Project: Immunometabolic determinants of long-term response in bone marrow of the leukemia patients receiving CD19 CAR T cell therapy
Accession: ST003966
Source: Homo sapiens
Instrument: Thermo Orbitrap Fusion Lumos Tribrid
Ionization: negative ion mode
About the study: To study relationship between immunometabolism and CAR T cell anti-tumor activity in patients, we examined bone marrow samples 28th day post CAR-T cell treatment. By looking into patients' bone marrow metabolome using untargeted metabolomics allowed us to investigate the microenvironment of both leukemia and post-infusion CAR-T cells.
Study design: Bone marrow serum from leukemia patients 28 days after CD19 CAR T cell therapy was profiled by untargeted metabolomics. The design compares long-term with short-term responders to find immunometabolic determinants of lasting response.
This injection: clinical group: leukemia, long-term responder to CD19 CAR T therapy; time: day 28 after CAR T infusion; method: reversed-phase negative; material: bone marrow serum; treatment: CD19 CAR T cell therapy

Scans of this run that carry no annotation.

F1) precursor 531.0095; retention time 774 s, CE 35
strong (>30%): 92.9952 108.9901 112.9850 146.9868 170.9868 178.9924 182.9867 192.9888 204.9886 228.9887 248.9947 252.9888 255.2319 266.9852 268.9835 272.9948 280.9833 290.9851 300.9898 302.9853 306.9989 318.9799 320.9960 322.9918 326.9857 340.9819 342.9982 346.9915

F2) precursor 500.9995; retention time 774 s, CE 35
strong (>30%): 112.9851 216.9889 240.9887 290.9851 296.9948 297.1521 317.0013 328.9818 337.0076 356.9767
medium (5-30%): 68.9953 108.9900 146.9868 170.9867 192.9888 220.9832 228.9887 254.9851 260.9946 266.9853 268.9836 276.9888 278.9856 306.9803 310.9916 357.0140 376.9829 396.9893

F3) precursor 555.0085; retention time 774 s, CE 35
strong (>30%): 340.9823 390.9784 410.9867
medium (5-30%): 68.9953 92.9952 112.9850 170.9869 204.9888 216.9888 228.9889 248.9954 252.9898 254.9857 258.9982 266.9855 272.9956 276.9894 278.9856 286.9919 290.9860 294.9995 296.9953 304.9826 306.9991 314.9857 324.9904 430.9918 451.0002

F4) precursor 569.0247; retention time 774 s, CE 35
strong (>30%): 283.2629 364.9816
medium (5-30%): 68.9953 92.9952 108.9901 112.9850 146.9870 158.9868 170.9864 192.9887 204.9887 216.9890 220.9835 224.0682 236.9949 264.9891 266.9852 278.9857 284.2663 290.9856 297.1519 301.0085 314.9864 378.9780 384.9879 404.9948 425.0002 508.3380

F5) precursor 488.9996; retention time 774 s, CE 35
strong (>30%): 283.1097
medium (5-30%): 68.9954 92.9953 108.9901 112.9851 142.9922 146.9870 154.9921 170.9871 180.9898 182.9870 186.9986 190.9929 192.9892 204.9890 210.9989 216.9891 228.9894 232.9836 236.9955 242.9859 248.9958 266.9859 278.9858 280.9837 284.9966 316.9829 344.9778

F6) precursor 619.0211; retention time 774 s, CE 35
strong (>30%): 414.9789 434.9852 454.9903
medium (5-30%): 92.9952 112.9848 128.9964 146.9864 170.9866 182.9866 220.9844 248.9955 254.9853 264.9895 266.9858 272.9946 284.9952 290.9858 298.9926 304.9836 314.9861 320.9959 338.9855 340.9815 345.9839 364.9822 384.9885 404.9943 474.9967

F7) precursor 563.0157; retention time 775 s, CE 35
strong (>30%): 68.9953 92.9953 108.9901 112.9850 146.9869 170.9866 204.9890 216.9890 228.9888 240.9890 256.9835 264.9889 266.9859 284.9955 292.9837 302.9858 312.9890 314.9855 322.9924 330.9799 334.9918 338.9856 350.9857 352.9822 354.9979 358.9923 375.0036 376.9818

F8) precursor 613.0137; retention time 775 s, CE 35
strong (>30%): 92.9952 112.9850 116.9279 146.9868 170.9867 204.9885 216.9886 220.9830 228.9888 240.9893 242.9863 244.9835 246.9986 252.9894 266.9854 268.9831 272.9951 284.9954 290.9859 300.9895 302.9857 314.9857 352.9822 364.9817 384.9873 388.9818 402.9792 408.9871

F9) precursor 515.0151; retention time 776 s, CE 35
strong (>30%): 68.9953 108.9901 112.9850 216.9889 264.9887 266.9854 278.9857 284.9946 302.9853 305.0007 306.9802 322.9917 330.9799 350.9861 370.9919
medium (5-30%): 92.9952 128.9961 146.9867 170.9867 192.9887 228.9894 248.9954 252.9890 270.9986 272.9949 291.0042 326.9867 340.9817

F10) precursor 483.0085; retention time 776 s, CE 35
strong (>30%): 68.9953 112.9850 146.9868 190.9922 216.9889 228.9887 252.9886 266.9854 272.9945 279.0039 290.9855 293.0010 318.9799 338.9861 358.9924
medium (5-30%): 108.9901 152.9961 154.9918 170.9869 192.9891 204.9890 210.9982 220.9836 232.9835 240.9889 244.9832 258.9981 310.9923

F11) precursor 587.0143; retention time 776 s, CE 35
strong (>30%): 112.9849 298.9922 402.9787 422.9848
medium (5-30%): 116.9277 146.9868 170.9868 180.9894 204.9891 216.9887 220.9832 240.9901 242.9855 264.9895 266.9850 268.9839 278.9854 286.9920 290.9864 314.9868 318.9992 322.9933 326.9859 339.0049 352.9817 354.9785 372.9869 442.9919

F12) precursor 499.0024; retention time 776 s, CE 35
strong (>30%): 112.9849 170.9868 232.9834 240.9890 268.9834 278.9852 290.9852 306.9800 310.9917 314.9854 328.9824 334.9925
medium (5-30%): 68.9953 92.9952 108.9900 146.9870 173.0020 202.9928 204.9889 214.9927 216.9886 220.9832 246.9988 266.9861 288.9896 294.9990 326.9860 330.9974

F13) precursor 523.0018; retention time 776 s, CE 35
strong (>30%): 112.9850 136.8939 274.9919 290.9862 294.9983 378.9782 398.9851
medium (5-30%): 116.9956 146.9870 170.9866 182.8990 204.9883 216.9885 226.9928 236.9961 246.9979 248.9966 254.9862 264.9891 267.0035 292.9834 298.9930 302.9857 309.9843 315.0055 328.9831 339.0058 376.9814

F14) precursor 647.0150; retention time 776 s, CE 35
strong (>30%): 68.9954 112.9851 170.9867 204.9900 228.9886 248.9949 264.9896 266.9852 272.9949 278.9852 281.0006 290.9863 298.9932 302.9855 314.9861 326.9854 340.9817 364.9809 376.9814 382.9913 396.9890 403.0002 414.9789 423.0058 442.9740 443.0102 462.9794 482.9842

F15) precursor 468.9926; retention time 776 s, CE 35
strong (>30%): 112.9850 228.9886 264.9886 278.9850 284.9948 305.0011
medium (5-30%): 68.9953 92.9953 106.9260 108.9902 128.9961 138.8901 146.9869 170.9867 180.9896 182.9872 192.9888 204.9884 216.9882 220.9840 240.9896 242.9862 266.9854 298.9917 316.9814 325.0074 344.9769 388.9822

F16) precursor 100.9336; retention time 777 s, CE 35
strong (>30%): 83.9304 100.9330
weak (<5%): 57.0341

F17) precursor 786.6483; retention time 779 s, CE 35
strong (>30%): 102.9330 146.9227 147.9205 149.9362 193.9258 207.8713 208.8690 297.8665 340.8582 341.8562 342.8542
medium (5-30%): 103.9308 104.9284 118.8941 120.8896 130.9277 162.8838 164.8793 177.8609 192.9280 205.8557 206.8734 251.8610 298.8645 343.8522 489.7869 490.7849 491.7827

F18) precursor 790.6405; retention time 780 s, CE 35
strong (>30%): 102.9330 103.9308 146.9227 147.9205 149.9361 193.9259 208.8690 298.8645 341.8563 342.8541 343.8523
medium (5-30%): 104.9284 148.9181 164.8793 177.8609 179.8563 192.9280 207.8713 209.8670 210.8653 251.8610 253.8565 297.8665 299.8625 344.8513 491.7828 492.7816 493.7801

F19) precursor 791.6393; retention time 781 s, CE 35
strong (>30%): 102.9330 103.9308 147.9205 149.9361 193.9258 342.8541 343.8524
medium (5-30%): 78.9586 104.9284 119.9257 146.9227 148.9180 164.8793 179.8563 192.9280 208.8690 209.8668 251.8610 253.8565 297.8667 298.8644 299.8628 341.8562 344.8514 345.8498 446.9268 447.9252 492.7809

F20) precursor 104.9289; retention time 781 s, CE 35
strong (>30%): 44.8036 44.9978 48.3488 50.7278 69.4364 70.2510 80.6368
medium (5-30%): 47.1684

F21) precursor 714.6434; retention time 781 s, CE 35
strong (>30%): 102.9330 103.9309 146.9227 147.9205 149.9362 180.8744 193.9259 270.8693 314.8594
medium (5-30%): 104.9284 119.9258 130.9390 192.9279 208.8691 224.8640 253.7529 254.7506 297.8665 298.8647 341.7326 341.8562 342.7299 342.8545 385.7227 386.7202 431.7282 432.7264 476.7155

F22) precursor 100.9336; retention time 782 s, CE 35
strong (>30%): 83.9304 100.9331
weak (<5%): 57.0342

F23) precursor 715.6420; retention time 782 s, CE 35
strong (>30%): 102.9330 103.9308 104.9284 147.9205 149.9361 193.9258 270.8693
medium (5-30%): 93.9465 119.9257 136.8847 146.9226 148.9181 177.8610 180.8743 192.9281 208.8689 224.8639 253.7529 254.7504 255.7482 298.8640 314.7358 314.8593 341.8560 342.7303 342.8539 343.7279 387.7173

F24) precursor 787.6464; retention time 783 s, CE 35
strong (>30%): 147.9205 149.9361 193.9258 208.8689 298.8643 341.8561 342.8541 343.8522
medium (5-30%): 102.9330 103.9308 104.9284 119.9256 146.9226 164.8793 177.8608 192.9279 205.8556 206.8732 207.8712 209.8667 224.8641 251.8609 279.2316 297.8665 299.8626 340.8583 490.7848 491.7827

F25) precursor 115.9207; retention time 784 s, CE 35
strong (>30%): 99.9252 115.9201
weak (<5%): 41.9981 83.9304

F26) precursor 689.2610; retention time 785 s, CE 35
strong (>30%): 102.9331 103.9309 147.9207 149.9363
medium (5-30%): 78.9586 91.9309 93.9466 105.9465 119.9258 146.9229 174.9556 192.9283 193.9262 224.0689 583.2343
weak (<5%): 86.9494 104.9285 130.9391 131.9370 148.9385 210.0531 211.9285 255.2325 268.9863 271.0021 279.8941 323.8846 539.2448

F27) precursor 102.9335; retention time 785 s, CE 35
strong (>30%): 41.9981 85.9290 102.9314
medium (5-30%): 42.0468 44.9979 54.9986 57.0342 64.9860 84.9384 102.9374

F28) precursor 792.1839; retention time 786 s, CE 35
strong (>30%): 102.9330 103.9308 147.9205 149.9362 403.9350 447.9254
medium (5-30%): 78.9586 91.9309 93.9465 104.9284 105.9465 119.9257 130.9390 146.9227 148.9181 192.9280 193.9258 211.9281 224.0687 255.2319 255.9179 279.2316 297.1521 327.9191 357.9301 359.9449 446.9271 732.1619

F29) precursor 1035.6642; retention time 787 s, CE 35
strong (>30%): 255.2316 480.3076
medium (5-30%): 224.0682 540.3288
weak (<5%): 152.9950 168.0422 242.0788

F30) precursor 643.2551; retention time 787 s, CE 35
strong (>30%): 78.9586 210.0526 224.0683
medium (5-30%): 152.9951 168.0422 255.2318 268.9856 271.0013 317.0069 539.2416 583.2312
weak (<5%): 103.9310 138.9800 139.9075 147.9205 149.9362 193.9256 226.9756 227.9231 256.2352 256.9859 278.9131 283.0006 298.9958 315.0275 342.8536 343.8520 481.2016

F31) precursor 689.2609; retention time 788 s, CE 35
strong (>30%): 102.9331 103.9310 147.9208 149.9364
medium (5-30%): 78.9586 93.9466 105.9466 119.9258 130.9392 146.9230 192.9284 193.9262 224.0689 583.2350
weak (<5%): 75.9361 86.9494 91.9310 104.9286 131.9371 148.9183 148.9386 174.9557 210.0532 255.2327 268.9865 271.0022 317.0081 539.2440

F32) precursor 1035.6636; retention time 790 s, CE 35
strong (>30%): 255.2315 480.3073
medium (5-30%): 224.0681 540.3286
weak (<5%): 152.9949 168.0421 242.0786 255.2555 480.3394

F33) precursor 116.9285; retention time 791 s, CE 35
strong (>30%): 99.9252 116.9279
weak (<5%): 73.0290 100.9254

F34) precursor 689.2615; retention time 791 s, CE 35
strong (>30%): 102.9331 103.9309 146.9229 147.9207 149.9363
medium (5-30%): 78.9586 91.9310 93.9466 105.9466 119.9258 130.9392 192.9283 193.9262 224.0688 583.2343
weak (<5%): 75.9360 86.9495 104.9285 131.9369 148.9181 148.9386 168.0428 210.0531 255.2325 268.9863 271.0020 317.0077 539.2435

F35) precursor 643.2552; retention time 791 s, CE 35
strong (>30%): 78.9587 210.0532 224.0689
medium (5-30%): 152.9954 168.0427 255.2325 268.9863 271.0020 317.0079 539.2430 583.2333
weak (<5%): 112.9852 122.9850 138.9798 139.9076 194.0588 196.9051 211.9288 226.9759 256.2357 256.9858 278.9140 283.0024 298.9965 299.9471 301.0124 315.0281 481.2025

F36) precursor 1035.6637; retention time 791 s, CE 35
strong (>30%): 255.2316 256.2350 480.3076 481.3110 482.3136
medium (5-30%): 224.0682 257.2380 540.3290 541.3322 542.3345
weak (<5%): 152.9949 168.0420 225.0717 242.0787 481.2700

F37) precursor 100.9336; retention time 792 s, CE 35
strong (>30%): 83.9304 100.9331
weak (<5%): 57.0342 62.8912

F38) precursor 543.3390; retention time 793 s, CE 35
strong (>30%): 255.2322 256.2358 257.2384 258.2414
medium (5-30%): 78.9586 224.0687 225.0728 481.3118 483.3177
weak (<5%): 87.0087 117.9997 152.9957 164.0594 168.0427 174.9554 188.0299 226.0731 273.8024 291.9397 292.6870 460.1736 485.0665 511.5850

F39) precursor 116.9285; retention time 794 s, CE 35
strong (>30%): 99.9252 116.9279
weak (<5%): 73.0290 100.9253

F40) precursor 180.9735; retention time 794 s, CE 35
strong (>30%): 44.9977 49.0035 92.9933 136.9829
medium (5-30%): 92.9194
weak (<5%): 46.9879 68.9953 90.9039 96.9882 108.9902 112.9850 180.9724

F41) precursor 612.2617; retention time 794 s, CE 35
strong (>30%): 116.9279
weak (<5%): 99.9252 117.0186

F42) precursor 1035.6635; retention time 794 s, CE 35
strong (>30%): 255.2316 480.3076
medium (5-30%): 224.0682 540.3289
weak (<5%): 152.9950 168.0422 242.0788 255.2558

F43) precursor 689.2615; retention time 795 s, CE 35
strong (>30%): 102.9331 103.9310 146.9230 147.9208 149.9364 193.9262
medium (5-30%): 78.9586 93.9466 105.9466 119.9259 130.9392 192.9284 224.0688
weak (<5%): 86.9495 91.9310 104.9284 131.9371 148.9181 148.9386 152.9959 168.0426 210.0531 255.2325 268.9866 271.0019 317.0078 539.2449 583.2357

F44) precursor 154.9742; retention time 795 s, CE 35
strong (>30%): 66.9941 110.9837
medium (5-30%): 44.9977
weak (<5%): 64.9784 154.9734

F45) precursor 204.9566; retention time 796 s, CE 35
strong (>30%): 158.9504
medium (5-30%): 44.9977 79.9568 92.9952 116.9951 140.9399
weak (<5%): 47.0201 51.0225 55.0181 66.9986 68.9955 70.9935 78.9985 86.8785 94.9861 105.9942 120.9901 138.9693 140.0862 142.9558 170.9667

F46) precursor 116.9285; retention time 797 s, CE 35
strong (>30%): 99.9252 116.9279
weak (<5%): 73.0290 100.9254

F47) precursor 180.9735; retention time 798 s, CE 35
strong (>30%): 44.9977 49.0035 92.9933 136.9829
medium (5-30%): 92.9195
weak (<5%): 46.9879 68.9953 90.9038 96.9882 136.9090 180.9728

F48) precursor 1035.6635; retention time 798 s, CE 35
strong (>30%): 255.2316 480.3076
medium (5-30%): 224.0682 540.3287
weak (<5%): 152.9950 168.0423 242.0788 255.2632

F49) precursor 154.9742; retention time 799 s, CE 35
strong (>30%): 66.9941 110.9837
medium (5-30%): 44.9977
weak (<5%): 64.9784 154.9734

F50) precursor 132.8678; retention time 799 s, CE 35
strong (>30%): 132.8673
medium (5-30%): 115.9202

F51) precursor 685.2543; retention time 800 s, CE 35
strong (>30%): 78.9586 145.9409 168.0423 224.0683 265.9873 314.0086 342.0034 625.2308
medium (5-30%): 101.9513 189.9307 210.0526 223.9776 255.2317 267.9664 298.0139 536.2427 580.2316
weak (<5%): 109.8967 112.9851 137.0003 139.0426 174.9563 194.9138 208.0729 252.9796 295.9983 325.8308
